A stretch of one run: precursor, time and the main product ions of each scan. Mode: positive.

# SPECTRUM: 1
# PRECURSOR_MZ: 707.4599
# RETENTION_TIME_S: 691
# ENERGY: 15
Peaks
128.861: 47%
565.856: 58%
589.155: 52%
618.187: 50%
644.771: 52%
662.066: 59%
686.427: 49%
696.767: 54%
697.104: 100%
701.879: 68%

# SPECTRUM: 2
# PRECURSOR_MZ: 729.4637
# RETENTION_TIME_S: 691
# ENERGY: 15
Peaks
479.047: 70%
621.981: 72%
631.891: 72%
632.386: 76%
634.927: 81%
655.416: 100%
694.438: 96%
715.696: 73%
724.159: 72%
726.633: 75%

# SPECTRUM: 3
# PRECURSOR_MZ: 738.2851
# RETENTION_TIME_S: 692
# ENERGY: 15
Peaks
510.715: 45%
533.328: 45%
566.365: 75%
610.479: 50%
627.902: 44%
635.002: 43%
680.431: 59%
717.034: 49%
718.052: 100%
726.777: 51%

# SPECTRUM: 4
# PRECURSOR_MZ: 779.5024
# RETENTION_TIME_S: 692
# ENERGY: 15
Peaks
480.116: 24%
699.443: 22%
739.243: 23%
744.398: 23%
752.973: 30%
754.815: 24%
767.641: 22%
773.344: 24%
774.825: 23%
779.493: 100%

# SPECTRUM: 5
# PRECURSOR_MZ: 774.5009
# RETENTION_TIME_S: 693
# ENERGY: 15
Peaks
473.074: 79%
510.120: 100%
515.974: 74%
579.398: 97%
607.173: 76%
734.882: 81%
739.961: 76%
756.883: 87%
770.887: 76%
774.495: 89%

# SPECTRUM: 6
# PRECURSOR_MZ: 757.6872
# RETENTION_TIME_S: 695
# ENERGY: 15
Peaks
184.073: 100%
477.900: 53%
568.754: 46%
676.178: 50%
687.222: 91%
707.622: 76%
731.278: 51%
739.835: 49%
743.671: 62%
755.974: 48%

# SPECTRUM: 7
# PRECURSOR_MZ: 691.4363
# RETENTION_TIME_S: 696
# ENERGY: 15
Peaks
486.695: 62%
526.224: 60%
594.845: 52%
670.924: 65%
671.428: 100%
672.415: 51%
679.427: 97%
682.526: 55%
683.223: 71%
689.777: 86%

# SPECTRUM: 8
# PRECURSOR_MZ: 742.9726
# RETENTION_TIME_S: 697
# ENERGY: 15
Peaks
109.073: 51%
579.884: 53%
585.712: 60%
651.188: 49%
693.186: 54%
714.239: 62%
715.449: 51%
720.523: 100%
735.824: 61%
742.967: 93%

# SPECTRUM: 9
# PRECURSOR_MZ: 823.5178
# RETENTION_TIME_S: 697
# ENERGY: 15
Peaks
117.148: 50%
592.368: 35%
705.423: 32%
772.479: 35%
776.940: 34%
800.138: 44%
812.003: 44%
812.821: 28%
817.116: 31%
823.517: 100%

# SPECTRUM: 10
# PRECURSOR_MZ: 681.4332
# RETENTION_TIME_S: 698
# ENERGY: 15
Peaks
380.728: 62%
501.058: 56%
558.331: 90%
636.063: 62%
646.165: 58%
646.808: 66%
665.910: 94%
671.009: 65%
674.125: 51%
681.425: 100%

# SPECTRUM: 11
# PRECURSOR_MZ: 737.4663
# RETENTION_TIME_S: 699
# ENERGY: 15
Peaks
497.463: 67%
527.578: 57%
629.136: 66%
663.405: 57%
683.977: 100%
692.716: 67%
697.736: 58%
710.156: 66%
730.901: 58%
732.192: 84%

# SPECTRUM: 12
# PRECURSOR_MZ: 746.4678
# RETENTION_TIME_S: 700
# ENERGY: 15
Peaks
578.740: 28%
594.525: 30%
612.571: 27%
653.387: 38%
659.540: 42%
667.620: 31%
734.886: 31%
736.046: 43%
739.473: 35%
746.472: 100%

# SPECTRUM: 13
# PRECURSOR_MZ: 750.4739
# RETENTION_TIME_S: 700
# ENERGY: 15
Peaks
317.272: 72%
540.838: 63%
630.728: 68%
635.009: 65%
635.388: 100%
648.403: 67%
706.631: 67%
728.172: 67%
731.300: 87%
737.876: 60%

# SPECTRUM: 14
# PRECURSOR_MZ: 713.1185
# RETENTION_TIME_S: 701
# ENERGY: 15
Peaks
233.815: 45%
494.916: 67%
528.126: 52%
535.069: 63%
544.672: 67%
567.923: 62%
582.775: 51%
632.892: 51%
671.987: 48%
703.253: 100%

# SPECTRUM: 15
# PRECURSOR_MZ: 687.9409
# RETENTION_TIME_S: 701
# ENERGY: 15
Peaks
158.094: 66%
482.477: 67%
532.341: 74%
573.343: 64%
580.350: 63%
603.357: 98%
642.534: 100%
650.663: 99%
663.131: 86%
671.353: 79%

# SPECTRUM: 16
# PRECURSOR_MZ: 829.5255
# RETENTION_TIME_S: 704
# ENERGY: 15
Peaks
331.098: 15%
331.105: 9%
445.280: 8%
520.779: 11%
575.303: 13%
712.853: 7%
729.311: 8%
738.397: 8%
755.050: 6%
829.526: 100%

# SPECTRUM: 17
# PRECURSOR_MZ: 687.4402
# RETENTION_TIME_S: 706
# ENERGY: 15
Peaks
373.731: 53%
500.311: 63%
503.090: 64%
529.098: 62%
614.368: 58%
648.191: 49%
651.383: 61%
673.406: 72%
687.432: 100%
687.445: 53%

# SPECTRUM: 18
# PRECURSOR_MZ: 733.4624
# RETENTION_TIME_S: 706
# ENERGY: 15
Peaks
417.764: 92%
511.318: 100%
551.851: 64%
635.071: 62%
699.838: 65%
700.045: 74%
708.468: 62%
711.007: 68%
713.100: 71%
717.467: 77%

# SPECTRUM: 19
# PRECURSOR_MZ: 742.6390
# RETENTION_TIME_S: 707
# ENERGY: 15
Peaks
565.348: 78%
642.399: 49%
670.390: 79%
680.050: 47%
692.694: 80%
712.056: 70%
721.341: 100%
725.552: 50%
727.349: 57%
738.827: 89%

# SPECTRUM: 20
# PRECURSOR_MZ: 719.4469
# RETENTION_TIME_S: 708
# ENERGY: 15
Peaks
334.953: 48%
397.902: 78%
401.244: 47%
432.998: 47%
484.106: 46%
624.054: 54%
661.738: 51%
706.599: 51%
717.275: 55%
717.461: 100%

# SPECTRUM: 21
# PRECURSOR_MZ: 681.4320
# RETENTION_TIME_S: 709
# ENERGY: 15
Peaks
353.882: 69%
413.661: 73%
486.503: 82%
542.348: 83%
558.006: 79%
607.172: 66%
657.399: 76%
671.981: 92%
673.694: 100%
681.436: 80%

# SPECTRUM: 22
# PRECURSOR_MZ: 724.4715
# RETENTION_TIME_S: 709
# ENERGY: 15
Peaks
556.008: 78%
599.636: 88%
610.057: 74%
618.167: 69%
630.385: 52%
641.020: 64%
681.404: 56%
699.105: 66%
701.924: 100%
702.441: 91%

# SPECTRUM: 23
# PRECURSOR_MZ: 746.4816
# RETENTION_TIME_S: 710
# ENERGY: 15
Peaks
263.163: 33%
519.806: 43%
590.094: 46%
598.516: 33%
709.364: 31%
717.451: 36%
728.076: 33%
733.117: 35%
737.157: 31%
746.471: 100%

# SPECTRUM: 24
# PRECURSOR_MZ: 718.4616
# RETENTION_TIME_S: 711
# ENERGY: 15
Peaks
469.298: 47%
499.113: 57%
610.906: 47%
680.751: 45%
685.636: 51%
689.610: 53%
691.549: 48%
697.626: 47%
706.950: 56%
708.795: 100%

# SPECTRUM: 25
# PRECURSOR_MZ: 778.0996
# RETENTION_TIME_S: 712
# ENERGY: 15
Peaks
561.809: 49%
642.649: 37%
671.920: 33%
699.745: 36%
735.446: 39%
751.073: 39%
760.217: 39%
765.456: 48%
766.892: 50%
772.591: 100%

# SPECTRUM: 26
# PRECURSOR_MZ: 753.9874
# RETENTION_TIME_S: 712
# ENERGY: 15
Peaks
427.264: 85%
432.246: 47%
514.483: 44%
556.678: 58%
621.878: 100%
639.080: 47%
681.042: 46%
706.044: 51%
720.062: 51%
737.859: 49%

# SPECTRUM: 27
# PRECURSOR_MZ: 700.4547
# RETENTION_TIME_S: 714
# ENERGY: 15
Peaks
387.236: 84%
420.260: 100%
433.265: 88%
490.888: 73%
569.359: 82%
594.553: 72%
640.756: 79%
673.431: 76%
680.740: 67%
694.443: 82%

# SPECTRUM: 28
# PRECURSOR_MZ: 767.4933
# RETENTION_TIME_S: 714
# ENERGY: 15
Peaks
133.086: 55%
465.534: 55%
545.319: 63%
633.779: 68%
676.082: 57%
720.837: 54%
729.269: 89%
740.640: 100%
741.207: 67%
767.495: 55%

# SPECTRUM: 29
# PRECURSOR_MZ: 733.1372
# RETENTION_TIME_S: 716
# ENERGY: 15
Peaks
551.532: 100%
685.430: 81%
685.609: 92%
715.875: 89%
719.559: 70%
721.454: 88%
722.610: 74%
723.627: 85%
724.109: 100%
729.654: 80%

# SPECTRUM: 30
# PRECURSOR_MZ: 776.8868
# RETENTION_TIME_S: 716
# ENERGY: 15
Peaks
503.517: 100%
550.748: 57%
608.603: 54%
636.779: 85%
653.611: 77%
721.061: 51%
723.778: 49%
729.069: 60%
738.857: 53%
749.173: 51%

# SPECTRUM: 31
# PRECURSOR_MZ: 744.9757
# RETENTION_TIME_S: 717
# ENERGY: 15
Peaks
451.880: 100%
554.748: 59%
555.838: 49%
612.209: 54%
646.405: 56%
696.598: 73%
699.765: 49%
723.774: 59%
729.259: 60%
729.453: 49%

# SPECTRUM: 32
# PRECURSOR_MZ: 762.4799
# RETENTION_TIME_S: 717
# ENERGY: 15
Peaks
89.060: 71%
117.093: 45%
166.091: 52%
247.189: 46%
548.825: 38%
616.867: 45%
638.038: 43%
722.968: 46%
757.243: 44%
762.478: 100%

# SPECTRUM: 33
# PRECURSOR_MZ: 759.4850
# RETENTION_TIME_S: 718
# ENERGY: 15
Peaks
184.073: 28%
431.760: 39%
593.375: 27%
633.480: 28%
635.189: 24%
730.476: 30%
736.449: 45%
740.448: 32%
742.051: 24%
759.487: 100%

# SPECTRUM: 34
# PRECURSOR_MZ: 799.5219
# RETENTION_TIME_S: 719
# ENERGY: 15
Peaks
107.881: 55%
590.208: 70%
624.387: 50%
636.729: 54%
752.955: 50%
773.975: 49%
782.267: 44%
782.354: 52%
784.996: 100%
786.958: 42%

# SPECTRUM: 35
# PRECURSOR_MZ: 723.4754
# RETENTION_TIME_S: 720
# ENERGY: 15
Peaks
239.800: 55%
411.050: 63%
472.451: 72%
522.071: 53%
604.011: 81%
660.917: 100%
679.427: 75%
681.740: 58%
684.759: 70%
707.783: 75%

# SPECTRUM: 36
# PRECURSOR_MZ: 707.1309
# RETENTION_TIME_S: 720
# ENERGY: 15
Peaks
443.279: 52%
499.016: 57%
511.970: 64%
514.163: 55%
621.393: 55%
635.802: 62%
640.380: 56%
671.562: 100%
675.081: 62%
680.218: 73%

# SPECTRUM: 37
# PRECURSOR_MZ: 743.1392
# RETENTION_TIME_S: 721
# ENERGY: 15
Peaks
634.732: 98%
635.796: 65%
650.801: 100%
665.670: 64%
684.852: 68%
686.066: 73%
688.689: 94%
689.682: 98%
728.718: 83%
731.620: 89%

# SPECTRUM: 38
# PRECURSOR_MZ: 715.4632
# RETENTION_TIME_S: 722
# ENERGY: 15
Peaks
487.109: 100%
511.098: 66%
566.738: 57%
657.158: 54%
688.171: 66%
700.445: 71%
709.182: 55%
709.695: 62%
715.455: 66%
715.470: 75%

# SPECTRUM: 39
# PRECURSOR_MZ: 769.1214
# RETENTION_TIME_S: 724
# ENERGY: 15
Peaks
496.309: 94%
622.635: 100%
631.812: 88%
689.771: 94%
727.019: 86%
749.449: 78%
749.804: 90%
755.275: 98%
758.790: 76%
767.495: 80%

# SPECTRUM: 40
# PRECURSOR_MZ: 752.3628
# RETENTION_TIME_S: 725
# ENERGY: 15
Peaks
578.021: 46%
587.597: 55%
624.629: 58%
627.485: 38%
688.432: 100%
692.586: 44%
722.107: 42%
737.465: 63%
740.476: 47%
746.022: 39%

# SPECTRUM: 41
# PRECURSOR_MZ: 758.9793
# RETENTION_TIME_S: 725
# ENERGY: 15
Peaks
89.059: 64%
184.073: 100%
409.993: 51%
453.067: 52%
559.559: 70%
565.188: 69%
605.721: 49%
618.769: 50%
720.235: 69%
738.595: 49%

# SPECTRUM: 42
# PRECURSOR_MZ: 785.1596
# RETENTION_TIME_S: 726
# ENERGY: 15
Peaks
253.151: 61%
435.944: 63%
614.894: 48%
664.670: 52%
700.622: 59%
750.252: 57%
755.476: 100%
765.743: 56%
772.343: 58%
775.820: 65%

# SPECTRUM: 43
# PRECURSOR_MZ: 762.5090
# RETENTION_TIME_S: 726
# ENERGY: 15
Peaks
460.689: 100%
519.660: 65%
530.323: 90%
585.348: 65%
588.873: 65%
614.428: 67%
641.175: 58%
686.184: 83%
735.913: 73%
749.693: 58%

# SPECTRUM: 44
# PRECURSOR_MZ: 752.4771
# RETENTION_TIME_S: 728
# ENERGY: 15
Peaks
508.980: 42%
711.934: 45%
720.458: 72%
724.115: 40%
730.451: 40%
732.133: 43%
737.220: 100%
743.133: 66%
743.470: 57%
750.769: 41%

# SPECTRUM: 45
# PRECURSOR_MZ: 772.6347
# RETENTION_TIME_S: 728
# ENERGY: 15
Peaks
392.237: 68%
479.286: 70%
546.326: 74%
569.150: 64%
607.373: 97%
612.706: 57%
709.789: 61%
735.120: 93%
765.469: 100%
766.474: 75%

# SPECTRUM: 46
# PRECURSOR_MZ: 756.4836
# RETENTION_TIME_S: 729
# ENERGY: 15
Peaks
445.951: 48%
504.867: 62%
572.546: 73%
587.366: 51%
644.201: 40%
648.258: 64%
675.163: 100%
696.670: 47%
701.038: 85%
748.436: 57%

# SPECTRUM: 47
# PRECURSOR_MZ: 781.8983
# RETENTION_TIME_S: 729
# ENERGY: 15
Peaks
432.255: 79%
479.089: 69%
578.588: 68%
590.690: 80%
593.359: 100%
642.382: 72%
680.419: 67%
726.840: 82%
749.186: 84%
770.492: 66%

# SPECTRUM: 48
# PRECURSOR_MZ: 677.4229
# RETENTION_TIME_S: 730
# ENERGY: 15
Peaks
89.061: 63%
508.659: 75%
537.682: 90%
539.648: 53%
568.932: 85%
589.014: 69%
621.392: 77%
631.391: 100%
658.413: 59%
665.411: 58%

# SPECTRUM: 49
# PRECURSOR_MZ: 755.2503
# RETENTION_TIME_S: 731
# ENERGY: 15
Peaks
502.494: 88%
534.330: 78%
714.343: 100%
731.776: 81%
735.107: 67%
738.702: 83%
744.265: 78%
745.216: 83%
748.469: 73%
752.744: 74%

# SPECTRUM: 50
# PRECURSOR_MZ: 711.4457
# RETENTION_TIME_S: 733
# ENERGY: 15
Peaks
177.111: 77%
481.312: 88%
537.722: 88%
560.088: 68%
602.856: 100%
642.699: 66%
650.418: 95%
688.431: 85%
689.417: 70%
698.010: 81%

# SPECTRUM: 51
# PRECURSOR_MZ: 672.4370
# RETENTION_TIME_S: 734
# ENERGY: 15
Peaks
183.099: 68%
435.932: 82%
490.299: 83%
523.726: 70%
563.689: 70%
569.852: 82%
589.371: 83%
607.376: 100%
616.891: 71%
622.023: 89%

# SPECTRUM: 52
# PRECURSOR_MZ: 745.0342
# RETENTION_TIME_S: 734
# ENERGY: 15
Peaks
263.189: 96%
424.752: 100%
453.856: 68%
562.586: 93%
568.096: 88%
603.973: 69%
706.181: 82%
715.443: 70%
733.270: 99%
743.440: 81%

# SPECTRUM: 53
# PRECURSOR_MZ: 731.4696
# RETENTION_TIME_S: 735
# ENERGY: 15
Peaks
242.924: 34%
293.187: 36%
357.224: 35%
506.925: 66%
517.710: 60%
596.357: 41%
651.237: 37%
679.460: 34%
704.960: 36%
727.689: 100%

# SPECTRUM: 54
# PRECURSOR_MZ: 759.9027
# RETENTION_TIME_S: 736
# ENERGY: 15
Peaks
184.073: 48%
486.289: 56%
541.730: 54%
650.809: 76%
726.976: 65%
749.477: 62%
750.651: 73%
750.802: 100%
752.140: 50%
752.362: 42%

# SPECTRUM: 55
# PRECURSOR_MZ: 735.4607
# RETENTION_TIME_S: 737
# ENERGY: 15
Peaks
213.110: 73%
406.741: 77%
479.687: 99%
523.650: 78%
609.772: 93%
645.732: 91%
688.028: 70%
699.428: 100%
716.010: 75%
720.450: 76%

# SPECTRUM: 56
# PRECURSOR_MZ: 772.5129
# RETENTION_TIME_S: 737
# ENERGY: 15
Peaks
421.927: 45%
423.996: 74%
542.902: 78%
569.359: 55%
617.516: 45%
683.954: 47%
734.849: 100%
741.449: 49%
748.721: 54%
763.236: 67%

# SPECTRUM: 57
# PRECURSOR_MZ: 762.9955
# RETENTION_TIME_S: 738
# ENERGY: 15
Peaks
490.057: 54%
492.504: 51%
555.849: 100%
570.849: 74%
588.177: 92%
606.575: 57%
613.227: 67%
616.309: 52%
747.813: 54%
754.227: 52%

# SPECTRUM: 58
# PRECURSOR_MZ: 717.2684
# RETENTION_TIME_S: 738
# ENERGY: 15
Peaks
229.807: 66%
338.206: 94%
522.330: 63%
613.872: 70%
623.541: 94%
626.732: 99%
644.921: 75%
646.241: 79%
647.201: 100%
701.684: 65%

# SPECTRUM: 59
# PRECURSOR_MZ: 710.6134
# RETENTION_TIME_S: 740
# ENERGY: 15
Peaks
587.109: 39%
593.354: 100%
613.882: 38%
621.199: 40%
623.713: 49%
642.105: 63%
691.547: 37%
693.181: 78%
694.091: 50%
708.202: 50%

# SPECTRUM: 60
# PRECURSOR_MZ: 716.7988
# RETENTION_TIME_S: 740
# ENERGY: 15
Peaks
242.925: 48%
506.100: 74%
529.473: 57%
574.966: 48%
658.577: 65%
666.419: 52%
671.941: 60%
694.420: 63%
708.826: 100%
710.180: 53%

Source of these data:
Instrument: Waters SYNAPT G2-S
